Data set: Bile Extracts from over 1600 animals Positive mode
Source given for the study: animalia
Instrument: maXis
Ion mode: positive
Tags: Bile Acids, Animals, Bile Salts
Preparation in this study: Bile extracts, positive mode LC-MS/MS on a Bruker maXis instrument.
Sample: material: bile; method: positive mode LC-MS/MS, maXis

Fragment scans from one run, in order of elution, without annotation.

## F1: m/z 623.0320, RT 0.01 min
MZ: [623.032, 558.018, 541.009, 540.006, 477.991, 475.993, 457.985, 455.989, 415.972, 413.978, 393.969, 373.967, 351.961, 331.953, 291.943, 290.929, 289.944, 287.948]
intensity: [90, 36, 11, 100, 39, 20, 7, 20, 13, 18, 24, 5, 10, 13, 5, 6, 7, 5]

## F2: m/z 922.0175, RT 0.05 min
MZ: [922.016, 791.010, 677.989, 138.919]
intensity: [100, 5, 4, 4]

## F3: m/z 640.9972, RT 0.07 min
MZ: [603.028, 602.017, 581.996, 519.043, 349.061, 229.945, 115.045]
intensity: [17, 100, 17, 16, 14, 12, 14]

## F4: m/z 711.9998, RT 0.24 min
MZ: [644.003, 622.007, 373.957, 362.923, 338.050, 305.959, 305.911, 304.901, 294.930, 285.099, 242.928, 242.895, 237.971, 226.952, 185.968, 174.934, 169.988, 158.971]
intensity: [17, 11, 9, 10, 9, 100, 10, 18, 12, 17, 47, 9, 28, 73, 15, 12, 35, 29]

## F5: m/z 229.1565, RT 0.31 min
MZ: [229.157, 184.068, 170.087, 143.094, 142.091, 138.104, 124.083, 118.095, 115.071, 115.049, 114.100, 114.070, 114.034, 110.082, 110.065, 98.069, 98.043, 96.089]
intensity: [100, 2, 4, 13, 88, 1, 3, 3, 1, 2, 5, 17, 2, 3, 2, 2, 1, 6]

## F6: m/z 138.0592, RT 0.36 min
MZ: [138.056, 120.038, 119.041, 111.052, 111.036, 110.040, 108.006]
intensity: [26, 17, 100, 13, 11, 93, 11]

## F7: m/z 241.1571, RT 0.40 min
MZ: [241.154, 196.101, 155.084, 143.055, 128.111, 124.088, 111.059, 95.053]
intensity: [100, 21, 5, 8, 5, 7, 14, 5]

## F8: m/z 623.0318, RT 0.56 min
MZ: [623.031, 558.018, 541.012, 540.006, 478.985, 477.990, 475.993, 457.981, 455.988, 415.971, 413.975, 395.968, 393.971, 353.957, 351.962, 331.954, 289.945, 125.995]
intensity: [89, 35, 12, 100, 6, 36, 25, 8, 22, 14, 14, 5, 24, 6, 8, 14, 8, 5]

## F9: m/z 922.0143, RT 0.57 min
MZ: [922.013, 789.997, 677.956, 622.024, 466.889, 369.269, 320.982, 135.012]
intensity: [100, 8, 6, 5, 6, 11, 5, 8]

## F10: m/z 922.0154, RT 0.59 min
MZ: [922.029, 790.010, 317.918]
intensity: [100, 5, 5]

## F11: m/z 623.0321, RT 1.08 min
MZ: [623.033, 558.017, 541.007, 540.007, 478.986, 477.987, 475.994, 457.982, 455.986, 415.973, 413.977, 395.964, 393.971, 351.960, 333.951, 331.953, 290.928, 289.945]
intensity: [94, 34, 11, 100, 5, 43, 23, 7, 20, 14, 17, 5, 24, 9, 5, 11, 5, 7]

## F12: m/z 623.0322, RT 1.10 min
MZ: [623.033, 558.020, 541.009, 540.006, 478.989, 477.989, 475.995, 457.985, 455.987, 415.973, 413.979, 393.972, 353.954, 351.962, 331.955, 289.946, 287.947, 269.939]
intensity: [96, 36, 13, 100, 6, 44, 28, 8, 20, 16, 14, 23, 6, 10, 14, 10, 6, 5]

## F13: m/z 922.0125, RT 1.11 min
MZ: [922.009, 677.992, 602.985, 602.032, 459.151, 304.020, 302.130, 301.139, 284.995]
intensity: [100, 6, 4, 4, 4, 5, 5, 6, 6]

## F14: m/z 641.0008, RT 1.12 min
MZ: [617.981, 603.005, 602.003, 601.905, 333.242, 196.054, 129.077]
intensity: [11, 20, 100, 20, 11, 12, 12]

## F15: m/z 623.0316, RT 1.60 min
MZ: [623.033, 559.023, 558.016, 541.010, 540.005, 477.989, 475.994, 457.985, 455.988, 415.971, 413.976, 393.971, 373.963, 353.957, 351.958, 331.954, 291.942, 289.942]
intensity: [100, 6, 36, 14, 98, 38, 25, 8, 22, 15, 16, 25, 5, 6, 9, 12, 5, 8]

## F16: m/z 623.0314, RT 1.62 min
MZ: [623.033, 559.020, 558.017, 541.010, 540.007, 478.979, 477.988, 475.994, 457.980, 455.987, 415.973, 413.974, 393.969, 373.963, 353.956, 351.961, 331.952, 289.947]
intensity: [94, 5, 33, 12, 100, 6, 36, 24, 6, 21, 15, 13, 22, 5, 6, 10, 13, 9]

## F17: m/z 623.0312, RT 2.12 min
MZ: [623.030, 558.017, 541.012, 540.007, 478.987, 477.989, 475.992, 457.979, 455.986, 415.975, 413.977, 393.969, 353.958, 351.962, 331.955, 291.940, 290.929, 289.943]
intensity: [92, 34, 11, 100, 5, 37, 22, 7, 20, 15, 14, 25, 5, 10, 10, 5, 5, 7]

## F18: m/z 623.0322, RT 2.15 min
MZ: [623.032, 558.016, 541.009, 540.006, 478.985, 477.989, 475.991, 457.983, 455.986, 415.973, 413.975, 395.968, 393.970, 353.959, 351.960, 331.953, 289.943, 287.950]
intensity: [100, 35, 12, 100, 5, 38, 21, 6, 20, 14, 12, 5, 19, 5, 8, 10, 6, 4]

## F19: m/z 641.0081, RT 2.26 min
MZ: [641.010, 622.004, 602.026, 601.922, 501.760, 432.808]
intensity: [39, 25, 100, 21, 24, 23]

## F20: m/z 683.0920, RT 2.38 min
MZ: [623.048, 622.033, 621.947, 621.881, 621.839, 602.030, 558.026, 540.028, 530.894, 393.933, 167.026]
intensity: [19, 100, 12, 10, 7, 5, 8, 11, 5, 5, 9]

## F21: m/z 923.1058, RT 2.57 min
MZ: [794.997, 644.044, 622.032, 319.109, 303.070, 302.076, 301.145, 301.072, 300.990, 300.963, 225.050]
intensity: [4, 4, 4, 5, 7, 24, 7, 100, 8, 5, 5]

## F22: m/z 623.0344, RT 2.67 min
MZ: [623.032, 559.023, 558.017, 541.003, 540.005, 478.982, 477.990, 475.993, 457.983, 455.987, 415.973, 413.979, 393.971, 351.959, 331.954, 290.927, 289.945, 125.996]
intensity: [100, 5, 34, 11, 100, 4, 37, 24, 7, 19, 13, 14, 20, 10, 11, 5, 9, 5]

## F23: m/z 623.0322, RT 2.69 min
MZ: [623.033, 559.023, 558.015, 541.008, 540.006, 477.989, 475.994, 457.982, 455.988, 415.972, 413.975, 393.968, 353.956, 351.961, 331.955, 329.960, 289.945, 287.948]
intensity: [90, 5, 31, 11, 100, 43, 25, 8, 22, 15, 13, 23, 5, 11, 12, 5, 9, 5]

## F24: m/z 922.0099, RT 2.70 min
MZ: [922.016, 774.066, 645.282, 644.015, 303.073, 302.082, 301.070, 301.013, 262.912]
intensity: [100, 5, 5, 9, 6, 10, 77, 5, 5]

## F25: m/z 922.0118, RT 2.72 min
MZ: [922.023, 789.995, 644.036, 612.022, 454.953, 303.082, 302.075, 301.073, 301.027, 283.023]
intensity: [100, 7, 6, 5, 5, 10, 12, 62, 4, 5]

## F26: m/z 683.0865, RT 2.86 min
MZ: [624.032, 623.034, 622.912, 622.034, 621.945, 621.905, 540.022, 539.976, 521.010, 500.224, 393.965, 150.029]
intensity: [5, 21, 4, 100, 11, 4, 5, 7, 4, 4, 5, 4]

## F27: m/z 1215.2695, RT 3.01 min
MZ: [844.078, 624.031, 623.038, 622.031, 621.931, 621.839, 540.233, 484.229]
intensity: [5, 5, 23, 100, 12, 5, 9, 6]

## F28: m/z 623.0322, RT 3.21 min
MZ: [623.031, 558.015, 541.009, 540.005, 477.987, 475.992, 457.985, 455.987, 415.972, 413.978, 393.970, 373.962, 351.960, 331.956, 289.944, 287.949, 269.939, 125.996]
intensity: [86, 33, 12, 100, 42, 20, 7, 18, 13, 14, 23, 6, 9, 13, 7, 6, 6, 6]

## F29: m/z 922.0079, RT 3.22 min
MZ: [922.013, 845.308, 789.942, 706.111, 526.336, 208.062, 159.133]
intensity: [100, 8, 6, 5, 6, 6, 6]

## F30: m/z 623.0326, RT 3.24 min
MZ: [623.032, 558.016, 541.011, 540.007, 477.989, 475.995, 457.984, 455.988, 415.973, 413.976, 393.971, 353.954, 351.961, 331.956, 291.941, 289.942, 287.950, 269.941]
intensity: [92, 35, 11, 100, 41, 24, 7, 21, 14, 18, 23, 6, 9, 12, 5, 8, 5, 5]

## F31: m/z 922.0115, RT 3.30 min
MZ: [922.005, 917.643, 859.879, 843.365, 839.904, 786.070, 401.248, 369.185, 340.152, 316.088, 303.195, 256.124, 207.045, 185.128, 176.132, 175.121, 129.061, 110.073]
intensity: [100, 7, 7, 6, 5, 5, 5, 6, 6, 6, 8, 6, 5, 6, 6, 6, 5, 6]

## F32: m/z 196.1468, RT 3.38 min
MZ: [196.146, 178.126, 168.158, 140.085, 139.079, 138.068, 135.044, 135.006, 126.134, 126.072, 124.054, 123.953, 107.055]
intensity: [63, 6, 6, 7, 100, 5, 16, 5, 5, 32, 43, 5, 11]

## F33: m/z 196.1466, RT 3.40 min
MZ: [196.145, 168.154, 139.079, 136.050, 135.048, 126.135, 126.072, 125.020, 124.057, 112.080, 107.055, 105.067, 97.091, 96.081]
intensity: [56, 8, 100, 9, 18, 15, 33, 6, 65, 7, 13, 5, 8, 5]

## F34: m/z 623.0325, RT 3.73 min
MZ: [623.032, 558.017, 541.009, 540.005, 477.990, 475.993, 457.984, 455.986, 415.971, 413.976, 393.970, 353.951, 351.959, 331.953, 329.958, 290.928, 289.946, 287.948]
intensity: [98, 34, 12, 100, 40, 24, 7, 19, 14, 15, 24, 5, 9, 12, 5, 5, 8, 5]

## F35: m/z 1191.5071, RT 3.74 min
MZ: [1033.607, 1032.615, 1032.578, 1031.596, 538.278, 517.299, 516.297, 500.298, 499.290, 498.288, 496.283, 482.279, 481.282, 480.279, 463.263, 462.268, 337.257, 126.030]
intensity: [4, 7, 8, 14, 3, 4, 8, 5, 9, 25, 3, 13, 37, 100, 9, 27, 5, 5]

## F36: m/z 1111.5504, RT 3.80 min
MZ: [538.279, 518.275, 517.288, 516.303, 514.286, 499.291, 498.288, 496.280, 482.281, 481.281, 480.277, 478.264, 464.268, 463.266, 462.267, 337.253, 319.239, 126.026]
intensity: [8, 4, 5, 34, 4, 6, 29, 4, 5, 16, 49, 8, 11, 31, 100, 17, 4, 4]

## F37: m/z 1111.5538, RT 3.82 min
MZ: [538.281, 517.303, 516.295, 516.222, 499.290, 498.288, 496.280, 482.281, 481.277, 480.273, 480.174, 478.262, 464.273, 463.267, 463.201, 462.269, 462.174, 337.253]
intensity: [12, 8, 19, 7, 6, 23, 8, 6, 20, 62, 5, 6, 13, 28, 5, 100, 7, 13]

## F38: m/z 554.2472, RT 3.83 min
MZ: [554.241, 552.224, 537.239, 536.246, 519.233, 518.221, 500.220, 458.238, 429.256, 411.251, 375.231, 337.243, 333.216, 315.205, 209.136, 171.082, 148.008, 126.027]
intensity: [100, 10, 10, 23, 13, 16, 11, 9, 41, 16, 8, 8, 10, 8, 9, 12, 57, 15]

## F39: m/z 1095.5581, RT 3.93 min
MZ: [516.296, 502.278, 500.301, 499.292, 498.286, 484.288, 483.290, 482.288, 481.279, 480.277, 466.274, 465.285, 464.282, 463.271, 462.265, 448.255, 355.266, 337.255]
intensity: [4, 3, 5, 4, 8, 4, 6, 21, 21, 73, 9, 29, 100, 9, 24, 3, 5, 7]

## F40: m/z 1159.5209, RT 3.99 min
MZ: [622.031, 577.254, 576.258, 536.271, 498.257, 483.305, 482.271, 482.229, 480.259, 478.246, 466.286, 465.284, 464.281, 464.237, 464.183, 365.160, 336.236, 160.093]
intensity: [7, 6, 18, 6, 5, 9, 18, 9, 9, 10, 18, 22, 100, 27, 5, 5, 6, 6]

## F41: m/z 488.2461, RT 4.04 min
MZ: [364.231, 363.233, 345.218, 335.239, 331.214, 313.195, 253.152, 251.145, 241.161, 239.145, 234.084, 227.147, 225.128, 207.123, 201.126, 187.116, 185.097, 126.026]
intensity: [24, 91, 19, 25, 21, 29, 36, 20, 21, 46, 23, 21, 34, 26, 18, 100, 95, 65]

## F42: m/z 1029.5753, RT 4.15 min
MZ: [517.299, 516.297, 514.282, 500.292, 499.290, 498.287, 496.273, 482.277, 481.281, 480.277, 478.262, 464.268, 463.270, 462.266, 460.250, 338.255, 337.252, 319.241]
intensity: [3, 14, 2, 2, 9, 36, 2, 4, 14, 53, 5, 7, 27, 100, 3, 3, 12, 2]

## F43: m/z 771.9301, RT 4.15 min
MZ: [517.298, 516.298, 500.288, 499.291, 498.287, 482.278, 481.280, 480.276, 478.263, 464.267, 463.270, 462.266, 460.254, 338.257, 337.252, 319.242, 208.065, 126.028]
intensity: [2, 10, 2, 8, 27, 3, 13, 44, 2, 7, 25, 100, 1, 4, 16, 3, 1, 1]

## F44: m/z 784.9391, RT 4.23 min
MZ: [540.282, 539.285, 538.280, 521.275, 520.267, 516.295, 502.260, 499.289, 498.287, 484.248, 481.280, 480.275, 464.266, 463.270, 462.265, 413.259, 395.256, 337.252]
intensity: [10, 34, 100, 6, 26, 7, 12, 7, 22, 5, 10, 37, 7, 26, 80, 6, 5, 15]

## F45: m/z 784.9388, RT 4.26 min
MZ: [540.286, 539.283, 538.281, 521.270, 520.273, 516.299, 502.258, 499.283, 498.289, 481.278, 480.277, 464.265, 463.269, 462.266, 413.262, 395.257, 337.247, 319.245]
intensity: [11, 32, 97, 7, 23, 9, 10, 7, 24, 13, 39, 10, 28, 100, 8, 5, 14, 4]

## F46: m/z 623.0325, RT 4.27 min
MZ: [623.031, 558.018, 541.008, 540.006, 477.988, 475.993, 457.982, 455.988, 415.972, 413.975, 393.970, 353.955, 351.960, 331.953, 291.939, 289.943, 287.949, 125.997]
intensity: [100, 32, 12, 99, 40, 23, 6, 20, 16, 15, 22, 5, 9, 11, 5, 7, 4, 4]

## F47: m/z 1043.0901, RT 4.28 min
MZ: [1033.599, 1032.595, 1031.600, 540.285, 539.285, 538.280, 520.269, 517.304, 516.297, 500.290, 499.294, 498.289, 482.268, 481.281, 480.275, 464.266, 463.268, 462.267]
intensity: [10, 28, 39, 13, 33, 100, 7, 14, 42, 10, 19, 76, 7, 21, 61, 5, 26, 70]

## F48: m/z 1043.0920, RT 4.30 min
MZ: [1033.604, 1032.599, 1031.595, 540.282, 539.279, 538.279, 520.271, 517.292, 516.299, 500.290, 499.292, 498.288, 482.277, 481.278, 480.276, 463.268, 462.266, 337.255]
intensity: [10, 22, 31, 11, 39, 100, 10, 13, 44, 8, 26, 71, 6, 18, 64, 18, 58, 5]

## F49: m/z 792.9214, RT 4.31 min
MZ: [560.262, 554.245, 539.287, 538.282, 520.272, 518.229, 516.300, 500.219, 499.288, 498.284, 481.282, 480.280, 464.265, 463.266, 462.268, 338.255, 337.252, 319.241]
intensity: [9, 10, 14, 45, 9, 6, 5, 12, 8, 14, 10, 29, 8, 25, 100, 7, 25, 7]

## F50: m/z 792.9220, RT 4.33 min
MZ: [560.266, 554.263, 539.291, 538.283, 520.267, 516.298, 502.251, 500.213, 498.285, 481.282, 480.276, 464.271, 463.264, 462.265, 413.263, 338.257, 337.249, 319.243]
intensity: [10, 5, 13, 47, 10, 11, 5, 11, 16, 9, 28, 9, 30, 100, 5, 5, 20, 5]

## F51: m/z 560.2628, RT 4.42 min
MZ: [560.262, 558.239, 557.247, 556.185, 554.254, 542.236, 532.209, 524.253, 508.227, 464.259, 339.267, 337.241, 233.170, 209.136, 208.058, 169.979, 126.008, 105.073]
intensity: [100, 4, 4, 2, 4, 4, 2, 5, 2, 2, 2, 5, 3, 2, 2, 2, 2, 3]

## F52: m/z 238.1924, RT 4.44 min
MZ: [238.194, 227.183, 210.200, 168.178, 165.085, 157.105, 153.096, 140.084, 139.078, 139.038, 138.066, 126.072, 125.057, 124.095, 124.056, 112.086, 105.076, 95.093]
intensity: [100, 3, 5, 15, 3, 3, 4, 7, 55, 3, 5, 25, 4, 3, 22, 3, 3, 3]

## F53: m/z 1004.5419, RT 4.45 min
MZ: [560.271, 560.224, 520.279, 520.239, 499.279, 498.293, 482.283, 481.278, 480.280, 464.286, 463.276, 462.265, 462.160, 338.247, 337.259, 319.236, 241.180, 227.187]
intensity: [13, 11, 6, 7, 7, 18, 7, 9, 43, 12, 19, 100, 9, 7, 25, 7, 5, 8]

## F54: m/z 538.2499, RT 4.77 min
MZ: [538.250, 522.234, 521.234, 520.244, 520.177, 518.186, 504.277, 503.236, 502.236, 502.174, 484.245, 459.294, 396.260, 391.168, 212.145, 148.008, 147.958]
intensity: [100, 5, 8, 22, 4, 2, 2, 5, 13, 2, 5, 2, 3, 2, 2, 6, 2]

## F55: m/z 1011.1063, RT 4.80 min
MZ: [1000.597, 999.612, 524.283, 523.294, 523.173, 522.284, 522.170, 516.302, 501.301, 500.300, 498.286, 484.288, 483.299, 482.293, 466.290, 465.284, 464.282, 462.256]
intensity: [6, 7, 11, 23, 6, 100, 10, 6, 21, 60, 22, 9, 9, 38, 7, 27, 79, 13]

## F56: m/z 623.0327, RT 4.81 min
MZ: [623.031, 558.016, 541.009, 540.005, 477.988, 475.993, 457.983, 455.984, 415.974, 413.974, 395.970, 393.970, 353.955, 351.959, 331.954, 291.942, 289.946, 287.948]
intensity: [86, 36, 11, 100, 39, 23, 6, 18, 16, 17, 6, 25, 5, 9, 11, 5, 7, 5]

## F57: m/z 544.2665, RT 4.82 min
MZ: [544.266, 541.251, 528.207, 527.265, 526.236, 526.179, 524.268, 524.225, 502.218, 445.203, 344.186, 339.264, 267.940, 242.983, 215.163, 176.064]
intensity: [100, 2, 2, 1, 2, 1, 3, 1, 2, 1, 1, 1, 1, 1, 1, 1]

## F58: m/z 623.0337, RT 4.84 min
MZ: [623.033, 558.018, 541.009, 540.007, 478.988, 477.989, 475.994, 457.987, 455.989, 415.973, 413.978, 393.971, 353.955, 351.960, 333.952, 331.954, 291.939, 289.944]
intensity: [95, 32, 13, 100, 4, 40, 22, 7, 20, 15, 17, 28, 4, 10, 6, 12, 5, 8]

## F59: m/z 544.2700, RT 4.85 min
MZ: [544.271, 542.260, 526.264, 525.272, 504.264, 486.273, 461.287, 424.356, 405.260, 395.169, 370.132, 355.144, 329.229, 326.929, 238.043, 161.142, 148.006, 98.075]
intensity: [100, 3, 4, 2, 3, 3, 2, 2, 2, 2, 2, 3, 2, 2, 2, 2, 5, 2]

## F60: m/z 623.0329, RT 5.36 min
MZ: [623.033, 558.019, 541.004, 540.006, 477.988, 475.994, 457.982, 455.985, 415.974, 413.977, 395.962, 393.970, 353.954, 351.963, 331.953, 289.947, 287.950, 269.935]
intensity: [92, 33, 13, 100, 38, 25, 8, 19, 14, 18, 5, 25, 7, 8, 10, 7, 6, 5]

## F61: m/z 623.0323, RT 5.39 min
MZ: [623.033, 559.020, 558.019, 541.013, 540.005, 478.984, 477.990, 475.994, 457.981, 455.988, 415.973, 413.974, 393.967, 351.963, 331.955, 289.945, 287.950, 269.941]
intensity: [100, 5, 33, 13, 96, 5, 39, 23, 8, 24, 15, 14, 19, 9, 10, 6, 5, 5]

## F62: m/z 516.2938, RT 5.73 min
MZ: [463.257, 462.270, 338.258, 337.247, 319.239, 227.148, 209.138, 208.067, 199.154, 199.121, 185.144, 184.077, 140.076, 139.823, 126.030, 125.003, 108.024, 104.114]
intensity: [3, 8, 3, 11, 4, 5, 7, 14, 5, 3, 5, 100, 3, 3, 7, 6, 3, 15]

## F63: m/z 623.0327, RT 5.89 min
MZ: [623.032, 558.014, 541.008, 540.006, 478.977, 477.988, 475.995, 457.982, 455.984, 416.959, 415.972, 413.977, 393.970, 351.954, 331.956, 290.925, 289.946, 287.950]
intensity: [100, 32, 14, 98, 5, 36, 22, 6, 17, 5, 15, 13, 24, 8, 13, 6, 9, 6]

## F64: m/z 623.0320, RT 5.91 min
MZ: [623.033, 558.017, 541.006, 540.005, 478.992, 477.989, 475.993, 457.983, 455.988, 415.972, 413.982, 395.967, 393.971, 351.958, 331.951, 291.939, 290.930, 289.941]
intensity: [86, 34, 10, 100, 6, 44, 20, 7, 18, 15, 15, 5, 27, 9, 13, 5, 6, 7]

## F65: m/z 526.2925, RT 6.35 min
MZ: [483.244, 467.242, 466.224, 465.236, 354.302, 342.307, 342.269, 341.305, 321.251, 285.290, 185.993, 185.078, 184.076, 167.982, 125.006, 124.939, 109.110, 104.113]
intensity: [2, 3, 7, 29, 2, 11, 2, 34, 2, 5, 5, 8, 100, 14, 6, 5, 2, 3]

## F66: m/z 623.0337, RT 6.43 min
MZ: [623.032, 558.018, 541.014, 540.005, 478.992, 477.990, 475.995, 457.984, 455.987, 415.976, 413.977, 393.973, 373.965, 351.957, 333.949, 331.957, 290.933, 289.945]
intensity: [88, 34, 15, 100, 5, 47, 22, 8, 23, 15, 18, 25, 6, 11, 7, 10, 7, 7]

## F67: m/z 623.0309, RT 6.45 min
MZ: [623.033, 558.017, 541.001, 540.006, 477.987, 475.991, 457.985, 455.984, 415.973, 413.976, 395.959, 393.970, 373.962, 351.955, 331.955, 290.924, 289.944, 287.953]
intensity: [94, 36, 11, 100, 43, 28, 7, 23, 15, 18, 5, 25, 5, 8, 11, 6, 10, 6]

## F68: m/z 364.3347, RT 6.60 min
MZ: [364.330, 336.339, 167.035, 139.079, 127.071, 126.074, 126.055]
intensity: [100, 5, 4, 10, 4, 10, 3]

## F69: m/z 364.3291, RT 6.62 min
MZ: [364.330, 294.313, 221.138, 157.112, 140.076, 126.072]
intensity: [100, 5, 6, 5, 5, 11]

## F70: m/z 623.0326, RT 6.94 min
MZ: [623.032, 558.015, 541.002, 540.005, 478.987, 477.989, 475.993, 457.980, 455.982, 415.973, 413.976, 393.972, 373.966, 351.958, 331.953, 329.962, 289.945, 287.943]
intensity: [74, 31, 14, 100, 5, 36, 26, 6, 17, 14, 15, 25, 6, 10, 14, 5, 6, 6]

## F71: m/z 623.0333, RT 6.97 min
MZ: [623.033, 559.023, 558.016, 541.008, 540.007, 477.989, 475.992, 457.986, 455.988, 415.974, 413.973, 395.967, 393.969, 373.963, 351.960, 331.953, 289.945, 125.995]
intensity: [81, 6, 36, 11, 100, 42, 23, 6, 25, 16, 18, 6, 26, 6, 9, 14, 9, 7]

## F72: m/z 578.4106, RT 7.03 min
MZ: [256.984, 208.008, 185.084, 184.076, 158.971, 104.111]
intensity: [5, 5, 12, 100, 4, 7]

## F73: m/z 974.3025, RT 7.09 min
MZ: [693.198, 645.012, 644.019, 643.946, 643.902, 612.946, 612.192, 354.264, 353.264, 353.212, 336.242, 296.990, 226.940, 159.956]
intensity: [5, 9, 33, 5, 5, 5, 5, 25, 100, 12, 5, 5, 6, 5]

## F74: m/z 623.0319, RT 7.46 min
MZ: [623.032, 558.020, 541.006, 540.008, 478.971, 477.990, 475.990, 455.984, 415.972, 413.973, 393.971, 353.954, 351.961, 333.944, 331.953, 290.926, 289.944, 269.937]
intensity: [100, 39, 14, 100, 6, 49, 30, 26, 18, 19, 28, 6, 13, 7, 11, 7, 7, 7]
